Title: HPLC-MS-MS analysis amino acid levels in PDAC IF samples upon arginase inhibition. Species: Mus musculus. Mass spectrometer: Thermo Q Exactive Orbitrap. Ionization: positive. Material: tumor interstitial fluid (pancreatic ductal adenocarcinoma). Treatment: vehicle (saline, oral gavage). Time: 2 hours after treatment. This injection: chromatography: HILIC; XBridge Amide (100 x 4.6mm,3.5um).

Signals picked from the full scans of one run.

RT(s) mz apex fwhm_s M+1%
543 79.992 1.1e5 14 -
543 154.955 1.0e5 19 -
543 492.019 1.0e5 7 -
543 298.052 1.0e5 7 -
543 308.947 9.7e4 7 -
543 223.924 8.8e4 9 -
543 285.943 8.6e4 7 -
543 379.913 7.9e4 7 -
545 294.929 5.2e5 11 -
545 136.944 4.9e5 10 -
545 248.932 4.2e5 11 -
545 136.932 4.0e5 11 -
545 329.965 3.0e5 10 -
545 284.872 2.9e5 7 -
545 276.119 2.8e5 10 -
545 338.976 2.7e5 10 -
545 136.999 2.6e5 11 -
545 136.949 2.5e5 10 -
545 381.922 2.0e5 9 -
545 475.892 1.8e5 7 -
545 360.149 1.5e5 13 -
545 195.977 1.5e5 16 -
545 454.964 1.5e5 7 -
545 436.953 1.4e5 9 -
545 479.898 1.2e5 9 -
545 314.074 1.2e5 10 -
545 432.850 1.1e5 7 -
545 490.882 1.1e5 9 -
545 461.937 1.0e5 9 -
545 345.888 9.9e4 9 -
545 427.942 9.6e4 7 -
545 205.961 9.3e4 10 -
545 364.902 8.7e4 7 -
545 197.996 7.9e4 10 -
545 235.048 7.6e4 6 -
545 418.941 7.3e4 6 -
546 372.828 7.6e5 9 -
546 246.917 5.6e5 10 -
546 479.055 5.1e5 10 17
546 310.847 5.0e5 10 -
546 96.928 5.0e5 7 -
546 320.876 3.8e5 9 -
546 292.882 3.8e5 6 -
546 138.919 3.8e5 13 -
546 362.904 3.8e5 9 -
546 210.872 3.5e5 10 -
546 392.905 3.1e5 11 -
546 374.826 3.0e5 7 -
546 406.826 2.6e5 9 -
546 286.888 2.4e5 9 -
546 222.899 2.3e5 10 -
546 193.998 2.1e5 10 -
546 381.078 1.8e5 13 -
546 336.871 1.8e5 7 -
546 212.870 1.6e5 10 -
546 408.823 1.3e5 6 -
546 470.805 1.3e5 7 -
546 192.906 1.2e5 6 -
546 212.852 1.2e5 7 -
546 274.852 1.1e5 9 -
546 173.021 1.0e5 13 -
546 249.928 1.0e5 10 -
546 263.943 1.0e5 9 -
546 347.904 8.4e4 7 -
548 74.078 8.0e5 17 -
548 264.927 6.5e5 10 -
548 334.873 5.4e5 10 -
548 434.866 4.7e5 7 -
548 196.961 4.4e5 13 -
548 237.978 3.5e5 19 -
548 416.855 3.3e5 9 -
548 437.011 2.9e5 10 -
548 124.923 2.6e5 11 -
548 306.938 2.0e5 9 -
548 208.013 1.9e5 14 -
548 138.932 1.8e5 10 -
548 263.964 1.4e5 9 -
548 140.942 1.4e5 10 -
548 139.915 1.3e5 13 -
548 266.925 1.3e5 10 -
548 180.871 1.2e5 7 -
548 312.844 1.1e5 6 -
548 394.903 1.0e5 9 -
548 419.035 8.8e4 6 -
548 83.222 7.6e4 6 -
548 180.966 6.5e4 7 -
549 356.854 6.3e5 6 -
549 165.966 6.2e5 13 -
549 339.034 3.8e5 13 -
549 400.881 3.7e5 6 -
549 318.899 3.5e5 7 -
549 346.930 3.3e5 7 -
549 418.892 3.2e5 6 -
549 169.995 2.6e5 7 -
549 376.931 2.5e5 7 -
549 390.852 2.4e5 6 -
549 276.908 2.3e5 6 -
549 245.115 1.6e5 27 -
549 77.926 1.6e5 16 -
549 270.914 1.5e5 6 -
549 98.000 1.4e5 24 -
549 232.959 1.3e5 7 -
549 267.971 1.3e5 10 -
549 182.888 1.3e5 10 -
549 361.941 1.2e5 6 -
549 243.055 9.9e4 16 -
551 204.927 7.2e5 9 -
551 216.014 5.8e5 9 -
551 162.899 5.3e5 9 -
551 294.873 5.1e5 7 -
551 248.954 4.9e5 7 -
551 320.915 4.6e5 7 -
551 225.025 4.2e5 9 -
551 165.987 3.6e5 7 -
551 374.878 3.6e5 6 -
551 149.993 3.5e5 14 -
551 225.083 3.1e5 11 -
551 98.919 2.9e5 17 -
551 463.082 2.6e5 7 -
551 304.902 2.5e5 9 -
551 278.955 2.4e5 11 -
551 136.920 2.4e5 11 -
551 135.977 2.4e5 10 -
551 230.943 2.2e5 7 -
551 194.898 2.2e5 7 -
551 342.879 2.2e5 7 -
551 402.918 2.0e5 6 -
551 376.876 2.0e5 6 -
551 323.060 1.9e5 7 -
551 421.037 1.9e5 4 -
551 323.002 1.7e5 9 -
551 206.925 1.4e5 7 -
551 136.961 6.8e4 7 -
552 276.901 7.3e5 7 -
552 384.907 4.1e5 7 -
552 330.956 4.0e5 8 -
552 222.939 4.0e5 7 -
552 422.884 3.7e5 6 -
552 187.070 3.6e5 17 -
552 358.904 3.6e5 8 -
552 178.059 3.5e5 20 -
552 106.950 3.5e5 13 -
552 278.899 2.9e5 9 -
552 84.911 2.6e5 26 -
552 466.910 2.6e5 6 -
552 304.941 2.4e5 8 -
552 302.926 2.4e5 9 -
552 456.881 2.4e5 6 -
552 360.958 1.9e5 13 -
552 326.905 1.7e5 6 -
552 360.902 1.3e5 6 -
552 307.028 1.3e5 6 -
552 163.991 1.2e5 16 -
552 75.235 1.1e5 8 -
552 154.020 1.0e5 13 -
552 254.941 9.3e4 6 -
553 368.933 5.2e5 8 -
553 406.910 3.8e5 7 -
553 178.925 2.0e5 10 -
553 412.959 2.0e5 7 -
553 122.945 1.8e5 10 -
553 146.925 1.8e5 8 -
553 488.913 1.7e5 7 -
553 196.868 1.7e5 6 -
553 148.084 1.3e5 11 -
553 152.975 1.2e5 10 -
553 86.909 1.1e5 34 -
553 158.912 1.1e5 11 -
553 192.040 1.0e5 8 -
555 188.953 6.1e5 11 -
555 390.936 6.0e5 11 -
555 232.980 5.4e5 10 -
555 262.925 3.8e5 18 -
555 450.936 3.4e5 8 -
555 180.894 2.9e5 10 -
555 288.928 1.8e5 7 -
555 307.086 1.3e5 7 -
555 310.931 1.3e5 6 -
555 313.999 9.4e4 7 -
555 216.984 7.9e4 7 -
556 434.962 6.2e5 14 -
556 342.930 5.1e5 14 -
556 209.051 2.9e5 18 -
556 472.939 2.5e5 13 -
556 71.242 2.1e5 14 -
556 286.952 1.9e5 11 -
556 146.012 1.9e5 6 -
556 344.928 1.7e5 30 -
556 449.010 1.6e5 9 -
556 426.931 1.3e5 13 -
556 178.024 1.3e5 11 -
556 344.900 1.2e5 6 -
556 91.742 9.8e4 9 -
558 265.111 3.7e5 19 -
558 424.933 3.5e5 18 -
558 142.938 2.3e5 9 -
558 328.926 2.0e5 7 -
558 150.014 1.4e5 21 -
558 373.057 1.3e5 15 -
558 282.043 1.2e5 16 -
